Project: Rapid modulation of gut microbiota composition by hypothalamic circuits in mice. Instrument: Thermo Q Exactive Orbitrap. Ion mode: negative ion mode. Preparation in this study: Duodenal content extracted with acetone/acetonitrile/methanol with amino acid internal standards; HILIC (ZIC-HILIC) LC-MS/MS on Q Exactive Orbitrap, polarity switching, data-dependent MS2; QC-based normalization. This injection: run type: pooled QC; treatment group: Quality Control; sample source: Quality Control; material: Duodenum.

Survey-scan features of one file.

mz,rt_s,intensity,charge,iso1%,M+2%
249.9423,608,3.5e5,-,-,-
390.8702,608,2.3e5,1,24,-
130.9586,608,2.3e5,-,-,-
249.0914,608,2.2e5,-,-,-
175.0387,608,1.8e5,-,-,-
146.9398,608,1.4e5,-,-,-
113.0006,608,9.7e4,-,-,-
191.8561,608,9.4e4,-,-,-
389.2046,608,8.1e4,-,-,-
467.3015,608,7.1e4,-,-,-
161.8768,608,7.1e4,-,-,-
346.1623,608,6.7e4,-,-,-
172.0989,608,6.6e4,-,-,-
360.1778,608,5.1e4,-,-,-
309.0463,608,4.0e4,-,-,-
256.0860,608,4.0e4,-,-,-
780.2502,608,3.5e4,-,-,-
268.9525,608,3.5e4,-,-,-
250.9424,608,3.5e4,-,-,-
255.2328,608,3.1e4,-,-,-
145.0882,608,2.5e4,-,-,-
207.0516,611,5.6e5,-,-,-
487.2520,611,3.3e5,-,-,-
133.0114,611,3.1e5,-,-,-
203.9373,611,2.7e5,-,-,-
317.0102,611,1.5e5,-,-,-
157.9322,611,1.3e5,-,-,-
175.9428,611,9.6e4,-,-,-
296.9815,611,8.9e4,-,-,-
179.0359,611,8.4e4,-,-,-
400.2205,611,8.0e4,-,-,-
132.9556,611,6.8e4,-,-,-
352.1515,611,6.7e4,-,-,-
422.1898,611,6.4e4,-,-,-
300.1564,611,5.2e4,-,-,-
183.0048,611,5.0e4,-,-,-
135.0464,611,4.2e4,-,-,-
120.0711,614,5.7e5,-,-,-
114.0573,614,4.2e5,-,-,-
233.9303,614,4.1e5,-,-,-
360.0716,614,3.9e5,-,-,-
151.0273,614,3.5e5,1,14,-
164.9873,614,3.5e5,-,-,-
267.9526,614,3.4e5,-,-,-
244.1303,614,2.9e5,-,-,-
188.9427,614,1.7e5,-,-,-
374.0941,614,1.5e5,-,-,-
174.0998,614,1.5e5,-,-,-
345.1784,614,1.0e5,-,-,-
273.9418,614,1.0e5,-,-,-
142.9450,614,9.0e4,-,-,-
159.0786,614,8.5e4,-,-,-
141.9868,614,8.3e4,-,-,-
296.9408,614,6.5e4,-,-,-
104.0363,614,6.2e4,-,-,-
133.0565,614,6.1e4,-,-,-
235.9266,614,5.2e4,-,-,-
178.0520,614,5.1e4,-,-,-
189.9409,614,4.6e4,-,-,-
423.2754,614,3.9e4,-,-,-
158.9402,614,3.9e4,-,-,-
61.9900,614,3.5e4,-,-,-
280.1072,614,3.4e4,-,-,-
189.0414,614,3.3e4,-,-,-
192.0343,614,3.0e4,-,-,-
256.0285,617,6.0e5,-,-,-
174.0569,617,4.2e5,-,-,-
164.0727,617,3.5e5,1,9,-
214.8805,617,2.9e5,-,-,-
221.9033,617,2.4e5,-,-,-
186.9347,617,2.4e5,1,17,-
302.0728,617,2.1e5,-,-,-
90.9800,617,1.8e5,-,-,-
157.9773,617,1.8e5,-,-,-
159.8797,617,1.1e5,-,-,-
216.8774,617,9.7e4,-,-,-
185.9483,617,8.0e4,-,-,-
129.9376,617,7.3e4,-,-,-
100.0049,617,6.3e4,-,-,-
202.9297,617,6.0e4,-,-,-
246.9272,617,5.1e4,-,-,-
416.2152,617,4.2e4,-,-,-
158.0105,617,3.2e4,-,-,-
84.9437,617,3.2e4,-,-,-
204.0671,617,3.1e4,-,-,-
332.1253,620,1.7e5,-,-,-
100.9470,620,1.7e5,-,-,-
222.0270,620,6.0e4,-,-,-
199.1097,620,3.2e4,-,-,-
98.9499,624,3.8e5,-,-,-
210.9322,624,3.8e5,-,-,-
444.2102,624,2.7e5,-,-,-
188.0008,624,1.6e5,-,-,-
286.9117,624,1.4e5,-,-,-
375.1886,624,1.1e5,-,-,-
96.9611,624,9.4e4,-,-,-
236.9714,624,9.0e4,-,-,-
91.0219,624,8.0e4,-,-,-
73.0297,624,7.2e4,-,-,-
262.9893,624,4.7e4,-,-,-
84.9518,624,4.5e4,-,-,-
150.0363,624,4.4e4,-,-,-
173.0940,627,4.5e5,-,-,-
102.0206,627,3.7e5,-,-,-
190.0189,627,2.9e5,-,-,-
318.1673,627,2.0e5,-,-,-
112.0417,627,1.6e5,-,-,-
194.0257,627,1.4e5,-,-,-
82.9547,627,1.4e5,-,-,-
144.9246,627,1.3e5,-,-,-
201.1252,627,1.2e5,-,-,-
192.0676,627,8.8e4,-,-,-
91.0228,627,8.6e4,-,-,-
156.0676,627,5.0e4,-,-,-
176.0395,627,4.7e4,-,-,-
117.0572,627,3.8e4,-,-,-
136.0353,627,3.6e4,-,-,-
162.8951,627,3.0e4,-,-,-
90.9810,630,4.1e5,-,-,-
116.9300,630,2.0e5,-,-,-
351.1525,630,1.2e5,-,-,-
125.0006,630,1.1e5,-,-,-
245.9473,630,8.9e4,-,-,-
249.9219,630,8.7e4,-,-,-
100.9345,630,6.5e4,-,-,-
124.9563,630,5.9e4,-,-,-
140.0366,630,5.5e4,-,-,-
156.0314,630,3.4e4,-,-,-
132.9746,630,3.0e4,-,-,-
182.9229,630,2.1e4,-,-,-
146.0835,633,2.8e5,-,-,-
126.0322,633,1.2e5,-,-,-
125.0369,633,7.8e4,-,-,-
373.1734,633,6.7e4,-,-,-
223.0942,633,6.1e4,-,-,-
153.0317,633,4.3e4,-,-,-
310.1178,633,4.2e4,-,-,-
299.9191,633,4.0e4,-,-,-
115.0414,633,4.0e4,-,-,-
91.0288,636,3.4e5,-,-,-
244.1303,636,2.7e5,-,-,-
258.1458,636,2.0e5,-,-,-
274.1406,636,1.9e5,-,-,-
277.0863,636,1.2e5,-,-,-
274.0906,636,1.2e5,-,-,-
364.1473,636,1.1e5,-,-,-
232.9250,636,1.0e5,-,-,-
306.9795,636,4.1e4,-,-,-
102.0206,639,4.2e5,-,-,-
301.1518,639,2.6e5,-,-,-
180.9740,639,1.2e5,-,-,-
187.0733,639,5.6e4,-,-,-
513.2693,639,5.3e4,-,-,-
286.9506,639,5.2e4,-,-,-
91.0276,643,4.6e5,-,-,-
203.1044,643,4.1e5,-,-,-
129.9770,643,2.5e5,-,-,-
313.9306,643,2.3e5,-,-,-
236.9535,643,2.2e5,1,23,-
237.9505,643,1.7e5,-,-,-
133.0222,643,1.2e5,-,-,-
193.0362,643,9.9e4,-,-,-
217.9923,643,9.5e4,-,-,-
248.9603,643,7.2e4,-,-,-
295.2279,643,5.0e4,-,-,-
204.9327,643,5.0e4,-,-,-
248.0777,643,4.5e4,-,-,-
141.0318,643,4.4e4,-,-,-
258.9155,643,3.6e4,-,-,-
142.9830,646,1.5e5,-,-,-
185.0939,646,1.2e5,-,-,-
157.0377,646,5.6e4,-,-,-
145.9509,649,1.9e5,-,-,-
280.9084,649,1.2e5,-,-,-
317.1259,649,4.9e4,-,-,-
451.2703,649,2.7e4,-,-,-
118.9321,652,1.2e5,-,-,-
196.9475,652,9.2e4,-,-,-
185.0575,652,5.2e4,-,-,-
401.2916,652,2.6e4,-,-,-
68.9958,655,2.7e5,-,-,-
90.9919,655,1.2e5,-,-,-
90.9903,655,7.8e4,-,-,-
79.9557,655,4.5e4,-,-,-
155.0474,655,3.9e4,-,-,-
227.1039,655,2.7e4,-,-,-
125.0057,659,4.8e5,-,-,-
127.0074,659,1.4e5,-,-,-
191.9956,662,3.1e5,-,-,-
130.0522,665,5.1e5,-,-,-
341.1093,665,4.7e5,1,13,-
160.0627,665,3.8e5,-,-,-
91.0278,665,3.8e5,-,-,-
377.0857,665,3.6e5,-,-,-
163.0259,665,3.4e5,-,-,-
455.1016,665,2.1e5,-,-,-
83.0256,665,1.9e5,-,-,-
124.0416,665,6.2e4,-,-,-
208.0549,665,5.7e4,-,-,-
126.0210,665,4.4e4,-,-,-
